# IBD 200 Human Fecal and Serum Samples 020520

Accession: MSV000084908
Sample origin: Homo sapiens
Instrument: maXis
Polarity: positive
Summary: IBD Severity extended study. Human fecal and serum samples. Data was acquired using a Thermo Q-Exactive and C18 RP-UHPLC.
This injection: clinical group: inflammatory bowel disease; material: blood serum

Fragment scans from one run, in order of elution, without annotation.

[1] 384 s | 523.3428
MZ: 184.075, 520.342, 104.109, 521.345, 503.329, 502.326, 490.305, 484.252, 258.108, 341.244, 179.117, 185.077, 461.262, 313.274, 159.138
I: 9999, 5170, 4958, 2429, 957, 846, 690, 680, 644, 616, 607, 598, 570, 552, 543

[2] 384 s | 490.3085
MZ: 490.312, 89.060, 398.061, 319.954, 487.315, 478.331, 133.088
I: 9999, 705, 555, 547, 531, 500, 452

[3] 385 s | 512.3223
MZ: 512.325, 509.316, 267.020, 454.826, 380.208, 104.108
I: 9999, 646, 569, 485, 461, 438

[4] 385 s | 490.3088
MZ: 490.312, 487.307, 352.906, 289.956, 445.741, 449.207
I: 9999, 638, 435, 407, 407, 407

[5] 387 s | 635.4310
MZ: 635.438, 459.247, 104.107, 592.244, 518.332, 499.183, 534.286, 262.080, 271.184, 136.928, 206.068, 240.114, 587.054, 203.010, 431.197, 519.338
I: 9999, 3142, 1449, 1296, 1071, 981, 738, 711, 585, 576, 558, 549, 540, 522, 522, 513

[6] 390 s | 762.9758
MZ: 184.075, 759.567, 518.322, 760.575, 185.076, 104.108, 760.635, 519.316, 762.981, 720.282, 515.814, 615.085, 577.519, 718.164, 515.338, 694.129, 714.278
I: 9999, 8319, 3227, 2351, 1457, 1290, 798, 708, 684, 564, 546, 402, 366, 360, 348, 342, 342

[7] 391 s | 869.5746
MZ: 869.581, 104.109, 509.260, 621.272, 157.083, 605.552
I: 9999, 1199, 709, 608, 558, 498

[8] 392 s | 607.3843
MZ: 607.383, 544.333, 104.108, 560.305, 371.055, 179.115
I: 9999, 1372, 895, 471, 465, 327

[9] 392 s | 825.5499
MZ: 825.554, 184.075, 785.028, 146.983, 650.211
I: 9999, 688, 475, 402, 377

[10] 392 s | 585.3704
MZ: 585.368, 583.337, 133.087, 510.293, 518.316, 582.882, 558.026, 582.382, 415.753
I: 9999, 1546, 931, 898, 707, 615, 607, 524, 499

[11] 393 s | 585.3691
MZ: 585.372, 133.088, 145.126, 518.331, 487.036, 104.107, 575.381, 177.112, 159.138, 203.169, 471.465, 525.182
I: 9999, 1080, 695, 686, 644, 602, 577, 561, 527, 502, 494, 477

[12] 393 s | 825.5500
MZ: 825.552, 184.070, 504.344, 191.130, 683.017
I: 9999, 471, 411, 398, 378

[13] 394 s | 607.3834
MZ: 607.385, 604.880, 203.170, 222.144, 87.049, 507.075, 492.825
I: 9999, 750, 692, 635, 577, 567, 558

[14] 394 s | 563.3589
MZ: 563.360, 475.212, 560.349, 457.206, 518.261, 133.086, 89.059, 560.847, 184.079, 359.201
I: 9999, 1664, 1376, 1008, 792, 602, 537, 530, 439, 380

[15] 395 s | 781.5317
MZ: 184.075, 781.530, 597.488, 721.479, 722.471, 146.982, 185.076, 575.505, 104.110, 86.098, 320.252, 599.570, 157.085, 598.539, 524.960, 311.149, 598.480
I: 9999, 6835, 1738, 1036, 833, 760, 651, 635, 458, 395, 349, 349, 338, 333, 312, 297, 297

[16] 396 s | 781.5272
MZ: 184.075, 781.530, 597.485, 146.982, 721.483, 598.483, 157.085, 722.482, 185.079, 86.099, 576.503, 575.501, 104.110, 186.076, 284.861, 513.923, 703.700, 115.069
I: 9999, 9252, 1670, 1518, 1121, 989, 880, 807, 717, 705, 572, 536, 530, 452, 392, 374, 362, 355

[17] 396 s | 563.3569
MZ: 563.359, 104.110, 133.090, 475.215, 87.047, 457.207, 159.139, 560.852, 117.089, 518.253
I: 9999, 859, 740, 616, 551, 503, 384, 330, 319, 308

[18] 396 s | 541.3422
MZ: 485.266, 541.345, 104.109, 486.267, 146.982, 504.346, 184.076, 340.295, 86.098, 105.109, 522.362, 339.286, 511.785, 159.140, 504.272, 133.086, 538.837, 349.165
I: 9999, 4668, 4397, 1748, 440, 428, 421, 358, 309, 297, 232, 218, 206, 196, 193, 179, 164, 160

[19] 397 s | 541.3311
MZ: 485.267, 104.109, 486.271, 511.796, 504.349, 146.983, 86.098, 512.294, 105.112, 339.288, 184.074, 505.345, 475.211, 441.236, 504.278, 512.801, 501.232
I: 9999, 6425, 1557, 628, 601, 546, 413, 405, 308, 283, 166, 166, 127, 126, 124, 102, 100

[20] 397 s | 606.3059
MZ: 104.108, 504.284, 486.269, 606.306, 475.215, 485.269, 561.309, 508.757, 560.312, 544.337, 445.200, 457.208, 476.212, 458.213, 162.947, 296.054, 339.212, 446.214
I: 9999, 3462, 2646, 2617, 2561, 2378, 2071, 1783, 1726, 1716, 1649, 1562, 1313, 1256, 1055, 1036, 825, 786

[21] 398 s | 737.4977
MZ: 737.509, 104.108, 544.343, 599.505, 593.191, 184.075, 587.163, 485.256, 585.157, 648.652, 99.114, 197.150
I: 9999, 3757, 1349, 1203, 1037, 936, 805, 631, 457, 457, 442, 420

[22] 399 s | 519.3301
MZ: 184.075, 104.109, 504.348, 519.334, 258.114, 185.080, 339.289, 105.113, 86.098, 505.354, 459.250, 125.001
I: 9999, 4055, 1344, 1045, 381, 317, 304, 184, 181, 162, 138, 121

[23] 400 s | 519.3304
MZ: 184.075, 104.108, 519.332, 504.342, 339.287, 258.116, 459.247, 185.078, 340.294, 505.347, 133.086, 516.336, 101.099, 105.112, 89.057, 517.324
I: 9999, 4855, 2805, 1354, 447, 372, 328, 296, 199, 172, 168, 145, 131, 129, 114, 114

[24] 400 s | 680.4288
MZ: 680.433, 186.124, 133.087, 159.136, 640.992
I: 9999, 1902, 1265, 547, 547

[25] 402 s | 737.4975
MZ: 737.498, 599.501, 184.076, 313.273, 319.223, 587.155, 554.499, 415.443, 600.501
I: 9999, 1551, 690, 650, 601, 577, 528, 479, 463

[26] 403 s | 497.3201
MZ: 497.319, 184.075, 89.061, 478.325, 494.307, 344.178, 104.110
I: 9999, 2971, 1236, 778, 676, 498, 482

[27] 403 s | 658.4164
MZ: 658.418, 133.086, 101.096, 145.118, 526.838, 191.127, 164.119, 252.179, 590.812, 650.389, 655.406
I: 9999, 1236, 1011, 546, 489, 482, 474, 465, 465, 465, 457

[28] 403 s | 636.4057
MZ: 636.400, 266.176, 117.998, 133.091, 478.383, 540.503
I: 9999, 801, 687, 619, 543, 543

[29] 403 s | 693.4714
MZ: 693.477, 184.075, 525.200, 479.327
I: 9999, 1682, 595, 493

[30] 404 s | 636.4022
MZ: 636.410, 159.141, 89.059, 145.121, 146.125, 362.951, 304.912
I: 9999, 824, 786, 514, 499, 484, 438

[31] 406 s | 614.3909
MZ: 614.392, 89.061, 611.383, 133.089, 350.893, 175.118, 516.401, 189.151, 598.446
I: 9999, 957, 878, 823, 593, 538, 522, 514, 498

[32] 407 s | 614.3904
MZ: 614.395, 133.090, 89.061, 115.113, 611.381, 536.320, 496.865
I: 9999, 551, 498, 458, 445, 398, 392

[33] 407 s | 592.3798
MZ: 592.381, 89.061, 184.075, 532.336, 104.110, 589.381, 61.072, 187.117, 467.010, 473.238, 165.101
I: 9999, 1638, 1089, 1051, 943, 834, 518, 518, 518, 456, 440

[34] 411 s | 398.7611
MZ: 337.208, 319.195, 86.098, 320.200, 313.208, 125.002, 338.207, 283.263, 163.012, 295.192, 181.029, 184.075, 239.235, 331.226, 329.203, 162.949, 355.214, 339.209
I: 9999, 8822, 3340, 2417, 1971, 1686, 1582, 1344, 946, 946, 914, 851, 779, 652, 644, 540, 540, 517

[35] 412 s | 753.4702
MZ: 184.075, 753.479, 695.458, 393.303, 185.080, 224.158, 259.163, 399.264, 624.878
I: 9999, 1433, 357, 321, 273, 273, 233, 229, 229

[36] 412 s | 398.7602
MZ: 337.204, 319.197, 86.097, 338.209, 320.203, 283.265, 125.002, 163.016, 181.028, 85.029, 109.100, 321.208, 184.075, 240.025, 331.224, 209.090, 390.306, 299.207
I: 9999, 9882, 2531, 1699, 1201, 1188, 922, 901, 840, 785, 648, 594, 560, 505, 457, 450, 450, 423

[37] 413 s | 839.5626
MZ: 839.569, 184.076, 781.554, 722.480, 780.549, 796.492, 466.919
I: 9999, 1323, 748, 716, 480, 480, 449

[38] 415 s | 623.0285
MZ: 623.031, 540.008, 558.015, 477.990, 475.992, 393.974, 455.989, 413.976, 541.010, 415.976, 351.960, 457.990, 559.016, 289.944, 331.958, 478.989
I: 9999, 8211, 3041, 2434, 1684, 1529, 1273, 1117, 1079, 854, 571, 529, 527, 418, 388, 380

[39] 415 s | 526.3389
MZ: 526.344, 184.075, 524.382, 524.333, 89.062, 367.738, 524.292, 341.301, 315.033, 337.202, 480.759, 502.326, 426.323, 319.197, 523.165, 439.212, 406.399
I: 9999, 6078, 1078, 1013, 929, 697, 688, 669, 660, 660, 660, 641, 632, 622, 613, 595, 548

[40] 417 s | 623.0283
MZ: 623.032, 540.007, 558.016, 477.990, 475.998, 393.971, 541.011, 455.990, 415.973, 413.980, 457.986, 331.956
I: 9999, 7623, 2410, 2292, 1130, 1003, 1003, 862, 792, 624, 612, 476

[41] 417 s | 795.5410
MZ: 795.544, 184.076, 389.220, 478.327, 369.227, 672.207
I: 9999, 5786, 871, 718, 603, 555

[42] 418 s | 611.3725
MZ: 611.376, 104.109, 546.345, 184.081, 341.304, 467.155, 337.204, 162.945, 328.945, 298.180, 503.249, 268.026, 609.326, 449.186, 106.108
I: 9999, 472, 388, 375, 311, 295, 291, 288, 268, 254, 218, 204, 204, 201, 194

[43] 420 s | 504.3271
MZ: 504.324, 461.262, 443.249, 462.273, 463.269, 133.090, 501.325, 478.321, 502.324, 501.371, 151.015, 476.552
I: 9999, 6835, 964, 810, 511, 478, 472, 453, 440, 421, 402, 364

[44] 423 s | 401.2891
MZ: 319.196, 337.206, 320.200, 163.017, 86.099, 162.949, 338.209, 125.001, 295.196, 97.967, 184.075, 331.211, 283.264, 166.066, 313.209, 321.200, 151.011, 153.025
I: 9999, 6044, 3945, 2732, 1867, 1483, 1461, 1235, 843, 763, 676, 676, 662, 603, 603, 560, 538, 538

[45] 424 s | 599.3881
MZ: 599.386, 104.110, 546.357, 562.321, 506.288, 147.102, 597.374, 487.283, 145.122, 511.275, 403.157
I: 9999, 5019, 1837, 1279, 1244, 915, 793, 786, 536, 464, 422

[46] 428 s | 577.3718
MZ: 577.372, 133.091, 574.370, 478.337, 384.190
I: 9999, 1007, 953, 728, 549

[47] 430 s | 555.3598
MZ: 555.362, 133.090, 282.775, 552.353, 331.089, 553.346
I: 9999, 779, 709, 683, 604, 543

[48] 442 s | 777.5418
MZ: 184.074, 721.480, 722.479, 597.487, 774.550, 598.489, 774.619, 146.983, 157.084, 723.549, 502.332, 773.652, 775.421, 775.586
I: 9999, 7426, 2064, 1946, 1671, 1498, 1278, 1005, 676, 639, 603, 594, 575, 557

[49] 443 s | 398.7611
MZ: 319.195, 337.206, 320.197, 338.206, 86.097, 295.192, 313.208, 331.214, 163.017, 125.002, 355.214, 339.203, 162.949, 181.032, 239.238, 115.963, 166.071, 356.211
I: 9999, 9901, 2396, 2235, 1805, 1241, 1180, 1135, 877, 812, 423, 416, 327, 316, 296, 265, 248, 244

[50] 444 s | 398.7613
MZ: 319.195, 337.206, 320.198, 86.099, 338.207, 295.193, 163.018, 355.217, 313.206, 184.074, 162.949, 331.218, 181.031, 125.003, 224.110, 321.218, 180.964, 185.077
I: 9999, 7817, 1987, 1631, 1356, 1317, 972, 651, 592, 553, 455, 293, 282, 260, 260, 232, 220, 207

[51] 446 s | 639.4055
MZ: 639.406, 478.329, 343.207
I: 9999, 232, 192

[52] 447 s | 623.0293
MZ: 623.031, 540.006, 477.993, 558.018, 475.993, 393.970, 455.990, 415.971, 413.978, 331.955, 184.075, 541.011, 351.962, 289.946, 457.980, 391.973, 395.969, 291.938
I: 9999, 8665, 2956, 2447, 2272, 1968, 1953, 1282, 1180, 1158, 963, 959, 591, 493, 450, 442, 440, 434

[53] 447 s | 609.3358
MZ: 609.339, 607.322, 606.393, 606.891, 607.379, 447.965, 454.084, 502.012
I: 9999, 3017, 1254, 726, 474, 372, 372, 342

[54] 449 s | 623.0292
MZ: 623.032, 540.007, 558.018, 477.989, 475.996, 413.979, 393.970, 541.006, 184.074, 415.970, 455.991, 457.981, 289.946, 353.958
I: 9999, 6704, 2532, 2054, 1523, 1155, 1140, 1031, 965, 965, 767, 422, 363, 337

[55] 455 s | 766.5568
MZ: 184.075, 625.518, 626.515, 185.076, 721.478, 623.502, 758.576, 627.528, 146.985, 502.327, 597.489, 339.283, 722.474, 720.451, 125.000, 164.015, 628.531, 598.494
I: 9999, 2013, 1627, 1009, 975, 890, 701, 652, 610, 568, 512, 505, 505, 491, 463, 463, 463, 449

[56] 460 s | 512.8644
MZ: 478.330, 337.205, 319.194, 479.334, 338.208, 320.197, 502.321, 399.261, 398.763, 419.257, 123.079, 355.223, 313.202, 295.195, 420.261, 503.333, 179.096, 302.941
I: 9999, 6542, 5400, 2370, 1704, 1428, 1255, 1044, 1027, 792, 678, 624, 492, 456, 444, 426, 384, 378

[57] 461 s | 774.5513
MZ: 184.074, 597.483, 721.474, 146.985, 575.513, 774.560, 478.331, 717.446, 502.327, 86.097, 479.330, 512.344, 185.081, 449.724, 503.331, 729.470
I: 9999, 1952, 1626, 1229, 1130, 701, 677, 528, 425, 402, 359, 336, 322, 304, 290, 280

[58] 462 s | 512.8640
MZ: 478.329, 319.196, 337.205, 479.331, 338.206, 398.759, 502.327, 480.336, 511.356, 503.345, 320.208, 459.139, 463.265, 468.806, 460.269, 503.201
I: 9999, 4025, 2981, 2481, 1232, 732, 723, 634, 625, 580, 571, 554, 536, 536, 527, 509

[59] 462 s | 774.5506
MZ: 184.074, 146.983, 597.484, 721.479, 575.502, 478.329, 502.321, 385.267, 479.334, 598.487, 86.096, 503.332, 104.104, 249.171, 771.522, 674.876, 164.012, 499.362
I: 9999, 2641, 2524, 2184, 1618, 825, 641, 596, 474, 438, 428, 423, 417, 387, 362, 341, 336, 326

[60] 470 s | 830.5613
MZ: 184.076, 830.565, 575.511, 776.601, 771.494, 146.983, 576.253, 652.613, 829.039, 185.077, 502.322, 313.273, 653.602, 772.467, 578.254, 776.538, 478.332, 626.516
I: 9999, 5087, 2641, 2357, 2033, 1521, 1454, 1036, 1017, 884, 865, 703, 675, 665, 637, 608, 589, 570

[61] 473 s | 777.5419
MZ: 184.074, 721.475, 722.473, 597.481, 777.539, 774.584, 775.606, 185.078, 502.333, 146.983, 598.488, 385.274, 86.097, 478.330, 775.528, 649.430, 635.532, 575.496
I: 9999, 9140, 2182, 1775, 1661, 1252, 1252, 952, 929, 867, 833, 799, 776, 771, 646, 612, 572, 504

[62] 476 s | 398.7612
MZ: 319.196, 337.204, 320.197, 338.210, 86.098, 163.016, 331.214, 181.025, 283.260, 295.195, 184.075, 355.224, 125.001, 313.204, 343.194, 339.209, 356.219, 162.949
I: 9999, 8417, 2529, 1968, 1345, 1105, 594, 590, 583, 563, 519, 519, 499, 471, 467, 463, 403, 399

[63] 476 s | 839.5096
MZ: 780.546, 839.509, 781.553, 184.075, 721.478, 575.499, 576.508, 652.603, 835.662, 777.593, 836.666, 782.567, 597.489, 722.472, 776.590, 837.676, 836.603, 653.608
I: 9999, 7397, 5893, 4870, 2829, 2820, 2785, 2737, 2101, 1875, 1691, 1598, 1539, 1230, 1230, 1146, 1055, 1021

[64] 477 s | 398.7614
MZ: 319.196, 337.205, 320.198, 338.208, 163.016, 86.097, 125.001, 313.209, 355.217, 331.218, 181.027, 184.074, 162.948, 295.199, 71.073, 151.148, 85.102, 194.936
I: 9999, 6669, 2077, 1933, 1388, 1181, 1075, 1009, 773, 745, 643, 604, 541, 524, 482, 299, 281, 271

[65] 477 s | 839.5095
MZ: 780.551, 184.076, 839.508, 781.549, 721.479, 597.486, 575.500, 835.672, 776.601, 576.501, 722.482, 478.327, 777.601, 836.681, 146.983, 86.098, 837.689, 796.522
I: 9999, 5527, 3437, 3430, 2702, 2140, 1889, 1754, 1676, 1576, 1526, 1291, 1191, 1113, 1070, 1006, 934, 842

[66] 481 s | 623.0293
MZ: 623.031, 540.005, 477.990, 558.016, 475.994, 393.973, 541.003, 413.980, 455.987, 415.975, 331.957, 269.941, 559.020, 353.953
I: 9999, 7228, 3512, 2102, 1609, 1208, 974, 810, 749, 659, 640, 436, 408, 364

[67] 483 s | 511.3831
MZ: 371.266, 371.766, 380.270, 362.256, 372.267, 380.773, 372.767, 362.761, 363.262, 353.203, 435.201, 381.777, 385.288, 155.107, 365.171, 509.273, 177.088, 184.072
I: 9999, 5297, 2173, 1427, 1194, 1135, 847, 687, 405, 347, 332, 307, 299, 277, 267, 234, 219, 215

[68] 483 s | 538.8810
MZ: 478.329, 319.194, 337.206, 479.330, 536.332, 398.763, 399.268, 338.209, 480.331, 502.336, 321.194, 399.797, 137.133, 320.200, 497.295, 359.294, 157.130, 537.268
I: 9999, 7328, 6337, 2780, 1920, 1638, 859, 772, 718, 671, 638, 578, 537, 531, 456, 450, 430, 416

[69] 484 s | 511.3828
MZ: 371.265, 371.767, 380.273, 362.260, 380.770, 427.276, 372.769, 372.264, 184.077, 171.103, 373.260, 362.765, 266.150, 248.146, 143.065, 325.227, 189.112, 257.173
I: 9999, 3178, 2937, 2446, 1190, 773, 680, 654, 584, 536, 483, 369, 347, 338, 312, 312, 303, 290

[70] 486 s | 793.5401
MZ: 184.074, 725.560, 185.079, 726.558, 666.487, 653.545, 542.488, 727.567, 667.484, 597.490, 789.597, 146.982, 543.493, 103.075, 654.555, 721.480, 186.080, 737.431
I: 9999, 1422, 1141, 992, 676, 511, 455, 323, 302, 295, 290, 274, 258, 251, 251, 249, 211, 200

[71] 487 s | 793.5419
MZ: 184.075, 725.555, 666.481, 185.079, 726.557, 542.493, 543.490, 667.474, 653.548, 146.983, 789.612, 780.553, 186.082, 790.561, 668.485, 789.552, 727.564, 790.610
I: 9999, 2209, 1032, 984, 809, 623, 546, 481, 465, 403, 366, 352, 339, 306, 282, 266, 263, 239

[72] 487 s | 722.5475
MZ: 666.480, 667.487, 184.073, 542.488, 722.549, 543.494, 86.095, 668.496, 720.573, 287.848, 666.383, 133.083, 177.113, 462.810, 520.537, 268.842, 655.163, 665.458
I: 9999, 2588, 1444, 1355, 672, 414, 356, 308, 292, 219, 195, 184, 174, 169, 161, 158, 158, 158

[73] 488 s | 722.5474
MZ: 666.482, 667.486, 722.551, 542.492, 184.072, 668.485, 543.496, 86.098, 205.145, 720.571, 230.141, 462.803, 686.174, 461.282, 133.090, 520.487, 417.267, 288.941
I: 9999, 3576, 1422, 1167, 991, 561, 517, 414, 334, 297, 208, 198, 184, 174, 167, 167, 162, 152

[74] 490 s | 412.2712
MZ: 371.265, 371.769, 362.260, 362.762, 337.206, 264.268, 319.195, 372.267, 86.099, 380.266, 240.032, 184.073, 373.259, 258.029, 372.777, 343.190, 361.200, 265.271
I: 9999, 5058, 3896, 2795, 2164, 1642, 1393, 1360, 1078, 978, 962, 846, 754, 738, 730, 555, 531, 522
